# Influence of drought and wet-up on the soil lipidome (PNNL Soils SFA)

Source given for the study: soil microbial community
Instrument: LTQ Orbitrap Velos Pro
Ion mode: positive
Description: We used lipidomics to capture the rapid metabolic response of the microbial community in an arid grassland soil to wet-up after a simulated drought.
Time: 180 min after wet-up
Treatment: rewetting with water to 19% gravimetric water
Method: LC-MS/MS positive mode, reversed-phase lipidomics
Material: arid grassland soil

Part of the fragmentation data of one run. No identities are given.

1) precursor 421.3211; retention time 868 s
(127.0311,17);(128.0675,11);(129.1095,3);(149.0374,5);(150.0371,4);(151.0674,4);(157.0593,10);(275.0301,13);(276.0961,34);(277.0843,35);(294.1738,6);(295.1346,8);(323.3443,4);(347.2903,3);(365.2583,6);(379.2893,3);(385.4115,16);(389.2398,4);(393.4001,6);(403.3943,100);(404.3311,8);(421.3219,5)

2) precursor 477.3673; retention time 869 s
(363.2701,3);(393.3401,4);(395.1924,4);(407.2792,3);(413.2770,4);(417.4265,3);(419.3665,2);(421.2776,6);(431.5032,3);(435.3661,3);(441.4338,16);(445.2946,12);(449.5119,2);(459.3886,100);(460.2282,10)

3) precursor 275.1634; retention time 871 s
(109.1430,10);(118.9703,5);(135.1512,8);(147.0933,7);(149.1932,15);(177.1534,16);(179.1661,11);(187.0612,11);(189.2073,18);(203.1137,9);(205.1850,7);(215.2015,6);(217.1874,8);(219.0824,37);(229.2427,18);(233.1095,11);(239.2163,23);(243.0572,7);(247.1756,14);(257.1225,100);(257.8343,8);(269.2293,7)

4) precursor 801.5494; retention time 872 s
(184.0490,8);(203.0455,5);(219.1427,46);(456.4355,3);(457.4514,2);(474.4755,2);(545.4374,5);(562.5100,10);(563.5042,10);(593.4547,2);(699.5793,2);(733.5723,7);(741.7661,3);(743.7037,3);(755.6775,2);(765.6862,17);(766.6679,3);(769.7076,6);(773.7042,3);(782.8691,9);(783.6986,100);(784.5542,17)

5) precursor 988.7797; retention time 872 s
(698.6268,100);(699.6230,47);(970.1116,5);(970.8674,14)

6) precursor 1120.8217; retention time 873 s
(1062.7753,35);(1102.8813,100)

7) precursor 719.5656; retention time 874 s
(227.0932,3);(245.1539,15);(358.2437,9);(475.4077,10);(493.3741,3);(578.6463,2);(588.5375,15);(606.4729,100);(683.6042,3);(691.6523,3);(700.6072,6);(701.5637,26)

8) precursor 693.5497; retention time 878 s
(227.1167,3);(231.2310,3);(245.1667,17);(344.3477,2);(358.2531,12);(449.3692,10);(463.4407,3);(467.4059,3);(562.5716,19);(580.4669,100);(594.4893,10);(625.5178,3);(637.4040,3);(647.6838,2);(657.6626,5);(665.6912,4);(674.6528,11);(675.6146,44);(676.5182,3)

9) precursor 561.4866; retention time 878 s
(121.1015,5);(134.9906,6);(149.0867,5);(177.0294,10);(219.1028,8);(233.1699,8);(237.1296,34);(251.1724,34);(279.1775,7);(293.2542,10);(307.1952,9);(431.3376,5);(449.4264,5);(477.2867,7);(487.4551,12);(493.2768,8);(505.4451,11);(525.4789,15);(542.4983,26);(543.4749,100);(544.6115,15);(545.2490,25)

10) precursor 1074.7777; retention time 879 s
(622.6743,11);(627.4757,4);(654.6774,100);(655.3989,3);(718.6354,3);(732.6730,3);(750.6965,11);(768.7029,5);(770.7449,2);(786.6796,9);(928.7716,4);(942.8546,23);(970.8084,2);(984.8767,3);(1006.8815,2);(1038.9150,11);(1042.9261,5);(1056.8292,16)

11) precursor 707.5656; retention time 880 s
(227.1186,3);(245.1483,13);(358.2736,8);(463.4282,8);(481.3993,3);(566.5616,2);(576.5092,14);(593.6946,8);(594.5271,100);(639.4033,2);(679.6342,4);(688.6590,4);(689.6177,20)

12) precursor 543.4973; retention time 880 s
(405.3333,3);(475.3029,2);(483.4347,3);(487.2783,8);(497.4203,4);(501.4383,5);(507.5104,89);(524.6428,9);(525.5046,100);(526.3189,6)

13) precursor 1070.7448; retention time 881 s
(173.1279,13);(201.1230,21);(265.1523,10);(296.1962,20);(310.2122,11);(314.2070,16);(382.3661,20);(397.2443,17);(410.3618,16);(461.2750,14);(479.3823,55);(496.3112,11);(497.3926,14);(512.2808,11);(544.3133,14);(546.4655,15);(564.4741,45);(592.4656,25);(625.3690,29);(643.3804,61);(644.4567,12);(1070.7350,100)

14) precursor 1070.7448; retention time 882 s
(592.4146,5);(625.4395,4);(643.4365,41);(647.4693,3);(661.3943,100);(662.0787,3);(679.5233,2);(887.8651,2);(895.8264,2);(905.7762,3);(1034.7974,2);(1052.7662,33);(1053.7805,2)

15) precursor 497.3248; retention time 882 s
(293.1094,10);(373.2402,5);(409.3607,2);(423.3279,3);(427.3075,2);(441.2603,100);(461.4067,2);(479.3401,21)

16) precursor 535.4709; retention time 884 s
(149.1292,2);(219.1911,5);(237.1917,7);(277.1246,2);(285.1954,3);(299.2210,100);(341.1828,7);(343.2007,8);(345.1354,2);(353.2449,3);(399.2710,7);(409.2430,2);(411.2583,8);(461.4047,2);(465.3006,4);(467.2921,73);(468.0554,3);(479.3237,3);(499.5596,3);(517.4227,24)

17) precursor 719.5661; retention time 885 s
(227.1553,4);(245.1732,17);(358.2982,14);(475.4532,14);(493.4266,3);(578.5856,3);(588.5066,20);(606.4800,100);(607.3242,2);(620.5642,2);(683.6163,4);(691.6760,3);(700.6819,7);(701.6339,30);(702.6443,2)

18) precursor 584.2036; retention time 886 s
(237.0788,100);(238.0794,34);(239.0757,58);(311.0975,5);(312.0982,3);(313.0948,6)

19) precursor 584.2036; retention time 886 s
(237.0609,18);(238.0557,7);(239.0432,11);(313.1240,3);(371.0799,2);(373.0946,5);(533.3127,3);(534.2626,22);(535.1921,100);(565.4909,4);(566.5644,4)

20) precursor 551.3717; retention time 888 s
(291.1328,5);(329.2820,3);(347.1380,21);(349.2122,4);(357.1875,3);(361.1661,4);(415.2333,7);(417.4393,3);(425.2744,51);(427.3178,8);(463.3638,4);(465.3337,4);(479.3764,4);(481.3806,4);(482.4121,8);(483.3311,100);(491.4928,3);(495.3358,63);(515.4093,5);(532.5411,23);(533.4393,85);(534.3686,6)

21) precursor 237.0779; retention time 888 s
(99.0021,2);(137.1372,14);(149.1205,6);(153.1978,3);(155.1128,4);(165.1960,4);(175.1783,5);(177.1789,11);(179.1432,17);(191.0962,6);(195.1075,36);(201.0919,29);(205.1473,2);(207.0754,15);(208.9620,18);(218.1507,7);(219.1664,100);(223.1709,8)

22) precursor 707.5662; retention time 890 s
(227.1392,3);(245.1246,15);(358.2743,9);(463.4347,9);(481.4084,3);(576.5259,13);(594.4198,100);(595.1464,2);(679.6557,3);(688.8099,2);(689.6412,12)

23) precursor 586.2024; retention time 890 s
(237.0786,68);(238.0792,41);(239.0754,100);(240.0760,23);(241.0717,17);(313.0945,8);(314.0951,3);(315.0927,3)

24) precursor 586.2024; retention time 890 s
(237.0309,8);(238.0553,7);(239.0399,15);(240.1087,4);(241.0540,3);(373.0885,2);(375.1715,3);(535.3460,3);(536.3147,12);(537.1828,100);(567.5815,4);(568.5294,7)

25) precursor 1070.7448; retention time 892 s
(578.5211,3);(592.5698,5);(625.4933,2);(629.4366,18);(643.4266,39);(647.5159,34);(661.4000,100);(679.5339,4);(887.9347,4);(905.7750,7);(1011.7728,13);(1034.8846,3);(1052.7631,55);(1053.7242,3)

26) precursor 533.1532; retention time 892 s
(237.0294,100);(311.0463,25);(465.4217,3);(487.4948,3);(514.5121,5);(515.4566,13)

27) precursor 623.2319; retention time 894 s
(337.2650,3);(345.1572,10);(364.1858,3);(367.2551,3);(381.4044,4);(399.2775,7);(411.2712,3);(443.3614,3);(497.4764,3);(499.3560,3);(554.4609,3);(555.3620,8);(559.6223,3);(565.4330,16);(567.3914,13);(577.5684,3);(587.4570,7);(591.5068,4);(595.5083,3);(604.5336,33);(605.4957,100);(606.4182,4)

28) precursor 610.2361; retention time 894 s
(355.1409,2);(425.4976,2);(533.2097,11);(550.3721,3);(563.4178,3);(565.5657,4);(566.6017,3);(567.5903,7);(573.7776,2);(574.5466,8);(577.5995,2);(578.4324,3);(582.4755,2);(591.6137,41);(592.5657,100);(593.4548,4);(601.0834,2)

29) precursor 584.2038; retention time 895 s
(237.0788,100);(238.0794,32);(239.0756,57);(311.0976,6);(312.0980,3);(313.0944,6)

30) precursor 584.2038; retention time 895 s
(237.0005,15);(238.0157,6);(239.0101,10);(313.0862,2);(373.1675,4);(535.0873,100)

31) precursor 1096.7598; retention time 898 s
(592.3917,4);(625.4447,2);(629.5502,2);(643.3703,45);(647.4863,2);(661.3988,100);(931.7791,3);(1078.9106,23)

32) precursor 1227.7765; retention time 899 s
(536.3293,11);(692.4879,5);(698.4888,2);(713.4644,11);(714.3610,3);(826.4889,47);(839.5102,21);(861.5603,4);(951.5796,5);(952.6462,65);(1099.6357,100);(1191.9343,3);(1209.4211,6);(1210.0339,13)

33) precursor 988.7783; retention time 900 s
(111.0437,1);(115.0751,1);(143.0702,3);(988.7755,100)

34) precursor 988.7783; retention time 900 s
(970.9617,100)

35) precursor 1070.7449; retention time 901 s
(578.4804,4);(611.5175,5);(629.4217,48);(643.3931,4);(647.4255,100);(648.4912,4);(661.4366,8);(665.4751,2);(887.8346,3);(905.8436,5);(1034.8082,2);(1052.7621,42);(1053.7218,3)

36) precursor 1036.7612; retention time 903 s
(558.3707,5);(591.3818,4);(609.3688,38);(627.4255,100);(645.4662,4);(887.7437,3);(905.6694,7);(1004.7855,2);(1018.8195,35)

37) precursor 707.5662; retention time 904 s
(199.1196,2);(227.1126,4);(245.1404,19);(358.2560,18);(435.4223,2);(463.4442,14);(481.4249,3);(576.4839,22);(594.4606,100);(595.1018,4);(639.4499,2);(679.5850,3);(688.8135,4);(689.6183,18)

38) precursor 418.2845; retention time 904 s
(152.9715,83);(153.9811,22);(167.0832,7);(168.0572,4);(179.0697,5);(181.1162,4);(189.1536,5);(193.0476,27);(193.9707,12);(207.1121,10);(221.0695,5);(263.2509,5);(375.4096,5);(376.3019,4);(382.3491,6);(389.3341,13);(390.3003,60);(399.3231,29);(400.2911,57);(401.2318,20);(402.3398,10);(418.2783,100)

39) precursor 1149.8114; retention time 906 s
(457.5381,17);(524.6298,7);(587.3151,10);(628.6614,12);(649.8971,7);(667.6291,7);(691.5415,8);(748.3626,8);(779.7407,9);(789.7089,7);(863.7199,7);(877.7020,8);(919.3829,8);(967.7687,14);(1063.7689,7);(1081.8839,7);(1091.8116,12);(1104.9667,12);(1113.7714,22);(1117.7679,23);(1122.0071,7);(1131.8380,100)

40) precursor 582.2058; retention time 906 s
(237.0057,31);(311.1199,4);(371.0695,7);(533.1078,100);(550.1575,3);(563.5078,7);(564.5106,11)

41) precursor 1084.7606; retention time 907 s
(643.3628,18);(657.4747,3);(661.3892,100);(675.3969,6);(689.4601,3);(723.3857,2);(901.7538,2);(919.6752,2);(1024.7690,3);(1048.9020,3);(1066.7833,16)

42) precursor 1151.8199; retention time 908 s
(341.1921,5);(610.7216,5);(634.0302,7);(658.4906,5);(686.4803,4);(723.5465,5);(738.7329,5);(792.8019,4);(827.8893,4);(875.7141,5);(913.7810,4);(963.8384,4);(991.7449,7);(1077.8612,5);(1093.8665,5);(1105.6573,6);(1108.0925,4);(1115.9333,12);(1116.6688,11);(1119.9333,15);(1133.9078,100);(1134.9094,7)

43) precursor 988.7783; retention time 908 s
(143.0701,2);(988.7769,100)

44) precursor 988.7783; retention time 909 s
(970.8742,100)

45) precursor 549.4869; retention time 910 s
(137.1001,3);(233.2117,5);(251.1807,22);(291.2275,3);(299.2908,20);(307.3048,4);(341.2097,9);(357.1652,9);(409.2681,3);(411.3474,3);(413.2953,10);(423.2938,3);(425.2886,13);(465.3930,4);(475.4936,6);(479.3195,3);(481.3345,100);(493.4154,8);(513.5831,3);(530.8270,10);(531.4988,48);(532.4641,3)

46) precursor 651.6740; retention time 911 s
(95.0853,3);(97.1002,2);(307.1530,4);(326.3409,49);(362.3776,3);(376.3929,11);(435.4297,8);(436.4133,24);(439.4244,18);(481.4343,9);(510.4865,22);(591.5445,49);(595.3649,4);(605.5646,2);(609.5546,100);(633.5640,3)

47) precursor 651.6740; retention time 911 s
(326.3488,100);(510.5750,6);(583.4781,3);(591.6179,5);(595.4704,3);(609.6156,12);(615.6125,4);(633.5635,34);(634.5050,3)

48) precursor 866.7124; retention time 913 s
(493.5438,12);(507.5084,4);(575.7498,4);(587.4277,4);(588.3871,6);(705.5150,4);(727.4751,4);(730.5644,6);(796.6442,4);(802.6059,4);(806.7081,4);(807.8788,4);(820.8311,5);(822.5707,7);(824.6241,4);(830.7892,15);(831.8204,5);(834.7162,9);(838.6907,4);(847.7245,10);(848.7523,100);(849.6241,11)

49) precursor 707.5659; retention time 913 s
(227.1588,4);(245.1576,15);(358.2532,13);(463.4003,12);(481.5276,3);(566.6495,3);(576.5408,20);(593.6818,7);(594.5283,100);(595.2184,4);(605.4128,3);(619.6244,2);(639.4207,5);(671.6479,5);(679.5928,5);(688.8674,14);(689.6419,44);(690.5242,3)

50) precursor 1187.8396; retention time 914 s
(183.0424,93);(186.0878,89);(199.0830,83);(200.0079,81);(234.8270,85);(240.9328,93);(349.4258,100);(382.3263,86);(740.7285,86);(740.9774,81);(906.0534,96);(906.1768,83);(1044.3108,98);(1081.1346,85);(1153.7061,91)

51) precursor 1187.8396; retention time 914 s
(451.1749,3);(643.5687,4);(653.6112,3);(683.5407,5);(701.2432,3);(759.4855,4);(777.6038,4);(791.5774,3);(953.7406,3);(1041.9674,3);(1042.9506,4);(1105.9906,3);(1119.6108,6);(1126.0349,3);(1129.7330,6);(1141.8567,3);(1143.7266,5);(1151.9392,18);(1152.8723,7);(1155.8563,10);(1169.8798,100);(1170.7296,7)

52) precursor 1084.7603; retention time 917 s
(496.2962,2);(592.5097,4);(625.3495,2);(643.4927,25);(661.3539,100);(662.0104,6);(671.5721,3);(675.4279,5);(919.9006,2);(1056.7534,2);(1066.7406,24);(1067.4889,3)

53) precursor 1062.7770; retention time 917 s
(558.5469,6);(591.5390,3);(609.4558,39);(627.4644,100);(645.5067,3);(913.8187,3);(931.7827,7);(1026.9569,3);(1044.8889,35);(1045.7876,2)

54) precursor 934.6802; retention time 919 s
(381.1388,5);(501.5360,5);(519.4971,9);(537.4413,100);(538.1373,3);(727.4401,12);(915.9930,3);(916.7292,12);(917.6446,9)

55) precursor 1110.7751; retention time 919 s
(625.5208,5);(627.3712,5);(628.5367,11);(629.4677,7);(643.4815,16);(657.4941,2);(661.4199,100);(662.2275,4);(1052.7164,20);(1074.7660,2);(1092.8145,20)

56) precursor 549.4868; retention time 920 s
(135.1576,4);(137.0640,4);(233.2010,9);(237.2744,4);(251.2098,30);(299.2528,30);(307.3354,4);(341.2261,11);(357.2150,9);(359.2844,4);(413.2547,12);(425.2357,14);(465.3790,4);(475.4743,7);(479.2844,5);(480.7059,8);(481.3665,100);(493.3742,8);(513.5149,7);(530.5837,14);(531.4925,63);(532.3983,4)

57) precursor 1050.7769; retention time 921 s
(609.3640,18);(627.4335,100);(919.7631,5);(1032.7910,17)

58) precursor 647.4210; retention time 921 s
(379.3784,3);(423.1938,10);(479.2831,36);(480.2472,3);(535.3454,47);(536.4274,4);(579.4974,5);(591.4378,100);(592.1333,5);(605.5793,5);(611.6201,3);(628.6954,10);(629.5660,37)

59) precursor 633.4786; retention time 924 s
(331.2774,9);(349.2199,15);(423.4305,3);(429.2022,3);(492.6590,4);(497.4116,6);(509.3266,12);(531.4232,3);(547.4469,3);(564.5678,3);(565.4536,24);(577.3871,7);(587.7070,4);(591.5578,12);(597.5146,11);(614.7759,7);(615.5843,100);(616.4666,8)

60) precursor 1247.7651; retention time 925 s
(556.2689,10);(692.5045,7);(698.4549,3);(714.4077,3);(733.4169,11);(839.6793,17);(846.5198,45);(861.5109,6);(952.5999,62);(1071.8436,4);(1087.0220,5);(1099.6548,100);(1120.0067,2);(1161.9640,4);(1179.8136,2);(1189.7626,2);(1203.9021,2);(1211.7943,2);(1215.7437,5);(1229.7823,32);(1231.0927,2)

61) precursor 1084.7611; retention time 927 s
(592.4826,6);(625.4734,4);(643.4084,46);(657.3988,5);(661.4138,100);(675.3907,12);(679.5171,2);(901.6875,3);(919.7557,4);(1066.7694,24)

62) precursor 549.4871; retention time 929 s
(137.1371,4);(233.2307,4);(237.1901,12);(251.2029,10);(293.3047,3);(299.2462,57);(341.1944,11);(345.2040,7);(357.2039,7);(409.3358,3);(413.2757,10);(425.2968,12);(465.4255,4);(475.3983,7);(479.4541,5);(481.3277,100);(493.4142,7);(503.4562,7);(513.5443,6);(530.5138,9);(531.5013,62);(532.4413,7)

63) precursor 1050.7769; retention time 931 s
(409.3049,3);(478.2403,3);(526.3660,2);(591.6024,3);(608.5352,3);(609.4601,18);(627.4299,100);(628.6127,4);(641.6503,3);(901.7167,3);(914.7479,2);(919.8367,7);(992.6589,3);(1014.9770,6);(1015.8013,2);(1018.7267,2);(1032.8955,41);(1033.9219,4)
